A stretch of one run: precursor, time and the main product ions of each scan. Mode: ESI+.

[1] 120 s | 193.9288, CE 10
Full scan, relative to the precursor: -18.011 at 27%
# > 60 %
158.6376, 191.6055
# 25–60 %
68.7000, 106.7383, 109.7704, 123.5519, 154.1366, 173.0404

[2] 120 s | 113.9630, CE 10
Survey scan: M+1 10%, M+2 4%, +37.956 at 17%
# > 60 %
62.6065, 69.2372, 71.9009, 106.8570

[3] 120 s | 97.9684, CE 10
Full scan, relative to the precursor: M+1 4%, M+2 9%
# > 60 %
50.6119, 56.5729, 62.8855, 67.0581, 68.3381, 81.8532, 91.4839, 94.4468

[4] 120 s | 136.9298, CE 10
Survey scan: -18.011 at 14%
# > 60 %
51.6031, 65.2325, 67.0408, 78.4400, 85.2518, 85.9248, 92.7971, 97.9902, 121.2714

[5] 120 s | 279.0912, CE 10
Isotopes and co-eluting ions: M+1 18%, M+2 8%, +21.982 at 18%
# > 60 %
198.8987, 219.0535, 237.9288, 279.0879
# 25–60 %
119.8656, 124.9156, 201.0406, 201.0479, 269.2134

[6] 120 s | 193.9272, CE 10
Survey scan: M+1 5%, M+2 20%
# > 60 %
138.9523
# 25–60 %
64.9759, 76.9146, 175.9179

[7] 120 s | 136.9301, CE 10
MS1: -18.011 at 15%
# > 60 %
61.3698, 85.5123

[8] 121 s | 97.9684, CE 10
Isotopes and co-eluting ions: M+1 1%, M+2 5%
# > 60 %
51.5451, 61.5116, 84.4493

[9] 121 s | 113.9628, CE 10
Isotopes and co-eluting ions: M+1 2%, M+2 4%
# > 60 %
67.1503, 75.0212, 84.9369, 107.1756

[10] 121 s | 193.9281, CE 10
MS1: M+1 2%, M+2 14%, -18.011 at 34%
# > 60 %
116.9312, 121.0648
# 25–60 %
52.9358, 69.9518, 172.9619

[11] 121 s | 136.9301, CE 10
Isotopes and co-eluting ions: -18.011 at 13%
# > 60 %
58.3648, 79.9415, 83.1502, 117.1913, 120.4501, 125.5735, 128.8820

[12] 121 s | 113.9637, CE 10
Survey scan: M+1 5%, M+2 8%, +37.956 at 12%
# > 60 %
54.0419, 57.4671, 57.5689, 66.1633, 68.1467

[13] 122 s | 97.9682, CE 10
# > 60 %
51.3045, 65.9827, 84.0314, 85.5567

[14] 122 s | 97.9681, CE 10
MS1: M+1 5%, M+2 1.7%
# > 60 %
52.8612, 65.8640, 67.2204, 71.5880, 82.2677

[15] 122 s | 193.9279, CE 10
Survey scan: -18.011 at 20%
# > 60 %
134.8894, 138.9507
# 25–60 %
93.0826, 96.9154, 118.9224, 152.8987

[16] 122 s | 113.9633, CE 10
# > 60 %
65.2431

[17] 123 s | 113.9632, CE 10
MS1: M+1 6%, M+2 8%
# > 60 %
54.6267, 71.5566, 86.4966, 96.4484, 113.9632

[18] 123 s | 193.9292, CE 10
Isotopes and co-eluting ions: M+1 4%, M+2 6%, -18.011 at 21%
# > 60 %
51.2701, 57.6737, 64.0462, 67.3167, 93.1870, 113.8033, 126.5776, 133.2477, 179.0036

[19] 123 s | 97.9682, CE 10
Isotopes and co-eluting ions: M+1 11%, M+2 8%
# > 60 %
61.0189, 78.3656, 85.7732, 92.8307

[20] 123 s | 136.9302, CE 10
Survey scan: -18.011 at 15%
# > 60 %
52.0902, 53.2942, 78.1620, 112.4425

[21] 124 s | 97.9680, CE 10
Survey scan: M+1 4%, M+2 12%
# > 60 %
50.8716, 58.6917, 62.1680, 65.5096, 68.3561, 72.4542, 76.7652, 85.1368

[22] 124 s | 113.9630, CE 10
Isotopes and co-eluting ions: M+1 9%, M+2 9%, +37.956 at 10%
# > 60 %
94.5484
# 25–60 %
56.5821, 65.7082, 70.4799

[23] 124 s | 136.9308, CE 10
# > 60 %
67.2907, 67.7663, 114.5585

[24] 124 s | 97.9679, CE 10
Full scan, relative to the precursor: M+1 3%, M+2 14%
# > 60 %
67.3337, 72.7707

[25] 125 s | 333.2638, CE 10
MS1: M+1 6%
# > 60 %
188.1052, 333.2672
# 25–60 %
66.9949, 68.0270, 230.8784, 250.8349, 252.8151
# 5–25 %
80.0460

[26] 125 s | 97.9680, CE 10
# > 60 %
55.6588, 88.6262

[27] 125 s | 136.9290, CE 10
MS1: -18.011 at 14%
# > 60 %
63.2357, 96.9602, 103.8779, 117.7124, 120.4285, 131.9382

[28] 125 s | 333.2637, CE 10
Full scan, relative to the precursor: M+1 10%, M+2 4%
# > 60 %
333.2656
# 25–60 %
112.1101, 131.0472, 154.8999, 155.8589, 168.2082, 208.2063, 250.8729, 273.8495
# 5–25 %
56.0508, 284.9195, 300.9152

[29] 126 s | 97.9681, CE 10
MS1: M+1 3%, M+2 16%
# > 60 %
69.0642, 72.0528, 75.0269, 94.1709
# 25–60 %
79.6253, 83.1522

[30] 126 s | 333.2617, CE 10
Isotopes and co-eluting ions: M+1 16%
# > 60 %
259.1779, 291.7328
# 25–60 %
261.1901
# 5–25 %
106.0510, 157.0699, 165.0728, 165.8784, 185.8300, 195.8621, 197.0583, 223.0212, 223.9551, 253.8260, 285.8084, 317.2005

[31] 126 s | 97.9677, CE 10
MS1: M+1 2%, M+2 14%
# > 60 %
62.9944, 65.8765, 79.7730, 92.6393

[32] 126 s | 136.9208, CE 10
# > 60 %
65.0138, 98.9592, 117.1439, 121.9800

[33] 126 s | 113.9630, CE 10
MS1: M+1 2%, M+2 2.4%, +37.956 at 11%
# > 60 %
59.1421, 71.7795, 79.9043, 81.3833, 84.0878, 99.6496

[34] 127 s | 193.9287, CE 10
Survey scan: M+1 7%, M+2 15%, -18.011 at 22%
# > 60 %
78.9844, 107.9572, 122.9672
# 25–60 %
134.8925, 135.0423

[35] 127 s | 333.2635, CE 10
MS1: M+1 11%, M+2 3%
# > 60 %
213.8897, 225.1767, 232.8319, 234.8175
# 25–60 %
77.0843, 188.1151, 220.0282, 237.8939, 280.8322

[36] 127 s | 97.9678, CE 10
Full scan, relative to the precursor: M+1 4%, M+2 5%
# > 60 %
51.0793, 60.2650, 64.6416, 73.1408, 76.4828, 76.4948, 92.8369

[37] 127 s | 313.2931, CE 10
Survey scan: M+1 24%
# > 60 %
313.2925
# 25–60 %
129.1371, 168.1373
# 5–25 %
112.8624

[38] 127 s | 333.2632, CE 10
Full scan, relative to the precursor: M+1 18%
# > 60 %
154.1637, 170.9162, 258.9028, 333.2664
# 25–60 %
57.9119, 60.0342, 67.0253, 82.0977, 112.1125, 116.0314, 128.8721, 242.0014, 264.2274, 270.8252, 273.2480, 291.3064

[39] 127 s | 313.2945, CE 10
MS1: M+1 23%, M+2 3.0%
# > 60 %
313.2917
# 25–60 %
239.2136, 275.8771
# 5–25 %
109.9284, 129.1385, 180.1090, 202.8554, 247.8458, 300.6999

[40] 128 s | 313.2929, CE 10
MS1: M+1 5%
# > 60 %
111.0794, 313.2964
# 25–60 %
66.9772, 104.8602, 207.8349, 225.8535, 230.1165, 239.2080, 285.8719, 308.8887

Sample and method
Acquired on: Waters SYNAPT G2-S
